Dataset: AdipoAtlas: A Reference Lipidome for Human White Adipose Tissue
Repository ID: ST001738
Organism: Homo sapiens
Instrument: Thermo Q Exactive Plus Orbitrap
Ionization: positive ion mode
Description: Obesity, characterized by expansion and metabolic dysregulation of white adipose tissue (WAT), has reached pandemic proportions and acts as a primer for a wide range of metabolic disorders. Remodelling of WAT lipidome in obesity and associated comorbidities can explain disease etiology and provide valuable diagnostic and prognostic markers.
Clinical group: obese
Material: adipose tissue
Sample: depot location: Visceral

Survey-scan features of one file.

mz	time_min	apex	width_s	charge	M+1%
141.000	17.64	3.9e6	5	-	-
146.980	17.64	3.2e6	6	-	-
655.469	17.64	7.4e5	6	1	45
780.589	17.65	1.7e6	23	1	63
1158.034	17.65	1.3e6	5	1	81
606.485	17.65	1.0e6	7	1	37
617.513	17.65	7.8e5	17	-	-
748.525	17.65	4.9e5	9	-	-
522.319	17.65	4.8e5	13	-	-
639.495	17.66	4.5e6	6	-	-
701.530	17.66	3.9e6	10	1	22
726.543	17.66	3.2e6	12	-	-
856.582	17.66	1.8e6	7	1	52
544.303	17.66	7.9e5	16	1	35
546.524	17.66	6.4e5	7	1	34
118.065	17.68	2.0e6	13	-	-
121.966	17.68	5.6e5	39	-	-
141.000	17.68	4.4e6	4	-	-
564.535	17.68	1.2e6	9	1	42
105.954	17.68	4.9e5	37	-	-
753.587	17.70	2.7e6	10	1	43
214.084	17.70	1.5e6	24	-	-
747.598	17.70	5.5e5	11	-	-
618.517	17.72	5.0e5	12	-	-
798.540	17.75	1.2e6	25	1	53
738.542	17.76	8.2e5	9	-	-
599.503	17.76	7.1e5	16	-	-
757.554	17.77	2.1e6	22	-	-
535.472	17.77	6.9e5	7	1	37
734.603	17.77	6.0e5	4	-	-
570.509	17.78	1.0e6	9	1	41
190.144	17.80	1.5e6	5	2	13
772.076	17.80	8.1e5	5	-	-
730.573	17.80	8.0e5	12	-	-
591.498	17.80	6.9e5	9	1	56
756.551	17.81	4.5e6	25	-	-
783.636	17.81	1.4e6	11	1	48
704.558	17.81	1.3e6	12	1	31
792.552	17.81	7.9e5	8	1	71
770.060	17.81	6.3e5	14	-	-
1468.130	17.81	5.1e5	6	1	95
146.980	17.81	1.9e6	5	-	-
684.203	17.81	1.7e6	9	1	59
125.000	17.81	1.5e6	11	-	-
190.395	17.81	7.0e5	12	-	-
799.602	17.81	5.9e5	4	-	-
574.491	17.81	5.0e5	6	-	-
100.076	17.82	5.8e6	7	-	-
1162.355	17.82	5.9e5	8	1	110
759.069	17.82	5.6e5	9	-	-
760.528	17.83	7.5e5	16	-	-
1149.347	17.83	5.1e5	5	2	94
552.329	17.83	4.7e5	11	-	-
760.613	17.84	2.4e6	10	1	43
1176.366	17.84	4.8e5	8	-	-
339.289	17.85	5.2e5	11	-	-
141.000	17.86	4.3e6	9	-	-
232.119	17.86	8.8e5	95	-	-
118.065	17.87	1.9e6	3	-	-
214.095	17.87	1.4e6	32	-	-
399.769	17.87	5.4e5	12	-	-
771.575	17.87	8.3e5	13	-	-
1162.857	17.88	8.5e5	13	-	-
761.634	17.88	5.4e5	13	-	-
159.011	17.89	1.9e6	58	-	-
784.571	17.90	1.5e6	22	-	-
783.068	17.90	1.3e6	23	-	-
146.980	17.91	2.0e6	4	-	-
759.628	17.91	1.0e6	14	-	-
751.546	17.91	7.4e5	14	-	-
574.314	17.92	5.7e5	10	1	36
361.273	17.92	5.3e5	15	-	-
780.059	17.93	5.0e5	12	-	-
214.084	17.97	1.3e6	4	-	-
758.624	17.98	4.0e6	15	-	-
809.652	17.98	1.3e6	23	-	-
146.980	17.99	2.5e6	4	-	-
159.011	17.99	1.9e6	4	-	-
796.621	18.00	1.5e6	13	1	54
214.084	18.00	1.4e6	14	-	-
848.555	18.00	5.7e5	11	-	-
718.537	18.00	4.6e6	10	1	39
744.553	18.00	2.8e6	11	1	49
118.065	18.00	1.9e6	5	1	13
807.574	18.00	9.1e5	9	2	84
540.535	18.00	8.5e5	9	1	36
714.542	18.00	4.8e5	9	1	47
114.092	18.01	1.2e6	2	-	-
779.603	18.01	8.6e5	13	-	-
834.587	18.01	6.5e5	10	-	-
177.055	18.02	1.7e6	3	-	-
838.621	18.02	8.7e5	12	-	-
597.528	18.02	6.8e5	7	-	-
658.540	18.03	1.9e6	9	1	52
141.000	18.04	4.2e6	4	-	-
740.519	18.04	5.5e5	7	-	-
837.619	18.05	2.6e6	24	-	-
596.524	18.05	1.3e6	10	-	-
851.557	18.05	6.5e5	12	-	-
660.557	18.05	6.2e5	14	-	-
149.023	18.06	1.7e6	9	-	-
684.555	18.06	6.4e5	8	1	49
738.542	18.07	1.1e6	10	-	-
900.569	18.07	7.2e5	10	1	54
622.540	18.07	6.1e5	10	1	48
836.615	18.07	4.8e6	23	-	-
813.619	18.07	3.6e6	11	-	-
850.553	18.07	1.4e6	15	-	-
746.570	18.07	7.9e5	16	1	54
146.980	18.08	3.0e6	7	-	-
177.055	18.08	1.9e6	5	-	-
114.092	18.08	1.5e6	5	-	-
796.579	18.08	7.9e5	14	-	-
786.636	18.08	6.6e5	5	-	-
706.574	18.08	6.3e5	11	-	-
149.023	18.11	1.8e6	6	-	-
102.092	18.12	3.9e6	6	-	-
814.623	18.12	9.7e5	11	-	-
820.582	18.12	5.8e5	11	2	125
790.535	18.13	9.8e5	10	1	54
784.586	18.13	6.5e5	13	-	-
834.598	18.13	6.1e5	10	-	-
756.589	18.13	2.2e6	16	1	52
795.574	18.13	1.0e6	17	2	129
812.615	18.14	5.1e6	11	-	-
745.621	18.14	5.2e5	13	1	57
146.980	18.16	2.6e6	3	-	-
786.637	18.16	1.0e6	4	1	49
160.023	18.16	7.1e5	35	-	-
445.970	18.16	5.1e5	3	-	-
794.567	18.16	4.8e5	19	-	-
114.092	18.17	1.3e6	8	-	-
214.095	18.17	1.2e6	9	-	-
782.605	18.17	5.8e5	13	-	-
798.093	18.18	5.5e5	10	-	-
141.000	18.19	4.7e6	9	-	-
412.777	18.21	4.7e5	12	2	46
214.084	18.23	1.3e6	7	-	-
818.604	18.23	6.5e5	13	-	-
102.092	18.24	3.7e6	5	-	-
184.073	18.24	2.4e6	5	-	-
118.065	18.24	2.0e6	8	-	-
146.980	18.25	3.2e6	6	-	-
748.584	18.26	4.3e6	14	1	45
876.569	18.26	4.2e6	11	1	49
809.083	18.26	2.7e6	11	-	-
824.555	18.26	2.1e6	13	1	52
196.648	18.26	6.5e5	15	2	14
1201.881	18.26	6.6e5	6	2	76
797.591	18.26	5.5e5	12	-	-
810.086	18.28	6.3e5	8	-	-
878.576	18.28	5.4e5	10	1	25
752.558	18.29	2.4e6	11	1	56
866.541	18.29	6.1e5	9	-	-
774.541	18.29	5.5e5	9	1	45
745.557	18.32	2.0e6	12	-	-
810.585	18.32	9.5e5	7	-	-
766.535	18.32	6.7e5	10	1	48
141.000	18.32	4.6e6	9	-	-
214.095	18.32	1.2e6	6	-	-
445.636	18.32	6.5e5	7	-	-
755.603	18.32	6.3e5	11	1	51
159.011	18.35	2.0e6	25	-	-
744.553	18.36	3.9e6	12	-	-
733.621	18.36	3.6e6	15	1	41
639.495	18.37	2.0e6	10	-	-
635.543	18.37	1.4e6	9	-	-
579.438	18.37	1.1e6	11	1	33
786.638	18.37	8.2e5	3	-	-
1130.958	18.37	6.3e5	9	-	-
746.559	18.37	5.3e5	9	-	-
776.558	18.38	1.4e6	10	1	53
560.516	18.39	1.1e6	10	-	-
146.980	18.39	3.6e6	15	-	-
1155.971	18.39	1.7e6	11	-	-
214.084	18.39	1.4e6	11	-	-
1129.955	18.39	9.7e5	9	-	-
285.242	18.41	3.7e6	10	1	22
567.498	18.41	3.5e6	10	1	41
634.540	18.41	3.0e6	10	-	-
149.023	18.41	2.0e6	18	-	-
612.556	18.41	1.2e6	11	1	52
640.499	18.41	7.7e5	11	-	-
591.486	18.42	2.7e6	11	-	-
541.483	18.42	9.9e5	10	1	37
662.562	18.42	7.5e5	9	1	20
141.000	18.43	4.7e6	2	-	-
605.454	18.43	3.7e6	13	-	-
118.065	18.43	2.2e6	56	-	-
177.055	18.43	2.1e6	20	-	-
524.540	18.43	1.6e6	9	1	41
1156.974	18.43	9.8e5	11	-	-
212.074	18.45	2.2e6	53	-	-
314.277	18.45	1.7e6	9	-	-
657.467	18.45	7.3e5	10	1	46
592.490	18.45	5.9e5	10	-	-
643.529	18.45	5.2e5	10	-	-
339.289	18.46	4.5e6	10	1	21
184.073	18.46	1.8e6	7	-	-
796.621	18.46	1.6e6	11	1	49
